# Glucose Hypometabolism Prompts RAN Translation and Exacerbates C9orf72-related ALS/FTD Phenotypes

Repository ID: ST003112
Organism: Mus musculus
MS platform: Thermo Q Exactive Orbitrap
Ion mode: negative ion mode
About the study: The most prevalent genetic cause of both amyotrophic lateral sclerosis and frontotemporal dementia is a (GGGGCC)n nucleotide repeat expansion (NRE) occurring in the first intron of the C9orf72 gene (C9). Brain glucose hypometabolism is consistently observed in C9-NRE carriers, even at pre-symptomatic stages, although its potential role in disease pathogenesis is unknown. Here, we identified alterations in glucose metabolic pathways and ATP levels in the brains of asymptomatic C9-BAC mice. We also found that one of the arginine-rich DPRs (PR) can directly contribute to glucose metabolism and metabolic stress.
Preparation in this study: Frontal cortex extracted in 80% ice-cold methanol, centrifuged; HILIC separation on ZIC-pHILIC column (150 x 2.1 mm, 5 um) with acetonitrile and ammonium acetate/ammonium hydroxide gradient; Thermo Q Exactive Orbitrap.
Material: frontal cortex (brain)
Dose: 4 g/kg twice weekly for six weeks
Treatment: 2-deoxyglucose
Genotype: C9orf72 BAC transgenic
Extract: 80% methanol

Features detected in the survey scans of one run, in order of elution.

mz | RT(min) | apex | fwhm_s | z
353.084 | 9.91 | 3.5e4 | 10 | -
215.092 | 9.91 | 3.4e4 | 29 | -
268.050 | 9.91 | 3.2e4 | 8 | -
238.108 | 9.91 | 2.8e4 | 32 | -
72.009 | 9.93 | 2.0e5 | 11 | -
290.088 | 9.93 | 1.1e5 | 13 | -
132.868 | 9.93 | 1.0e5 | 28 | -
83.014 | 9.93 | 5.8e4 | 31 | -
170.044 | 9.93 | 4.8e4 | 14 | -
128.046 | 9.93 | 4.7e4 | 29 | -
166.018 | 9.93 | 4.3e4 | 31 | -
170.082 | 9.93 | 3.7e4 | 33 | -
280.067 | 9.93 | 3.3e4 | 7 | -
217.030 | 9.93 | 3.2e4 | 8 | -
201.077 | 9.93 | 2.9e4 | 14 | -
103.957 | 9.93 | 2.8e4 | 36 | -
257.176 | 9.93 | 2.8e4 | 27 | -
234.158 | 9.93 | 2.8e4 | 11 | -
171.041 | 9.93 | 2.7e4 | 12 | -
226.012 | 9.95 | 1.9e5 | 53 | -
215.033 | 9.95 | 9.4e4 | 10 | -
283.068 | 9.95 | 9.3e4 | 11 | -
346.089 | 9.95 | 8.6e4 | 17 | -
118.018 | 9.95 | 7.5e4 | 7 | -
245.114 | 9.95 | 6.9e4 | 12 | -
184.028 | 9.95 | 5.0e4 | 10 | -
334.125 | 9.95 | 5.0e4 | 11 | -
320.062 | 9.95 | 4.5e4 | 22 | -
188.068 | 9.95 | 4.2e4 | 13 | -
112.012 | 9.95 | 4.0e4 | 29 | -
150.056 | 9.95 | 3.9e4 | 76 | -
209.989 | 9.95 | 3.4e4 | 39 | -
118.014 | 9.95 | 3.0e4 | 28 | -
271.102 | 9.97 | 2.1e5 | 11 | -
73.029 | 9.97 | 1.8e5 | 33 | -
293.016 | 9.97 | 1.5e5 | 8 | 1
242.016 | 9.97 | 1.3e5 | 10 | -
294.013 | 9.97 | 1.1e5 | 8 | -
253.031 | 9.97 | 9.6e4 | 33 | -
118.017 | 9.97 | 8.2e4 | 10 | -
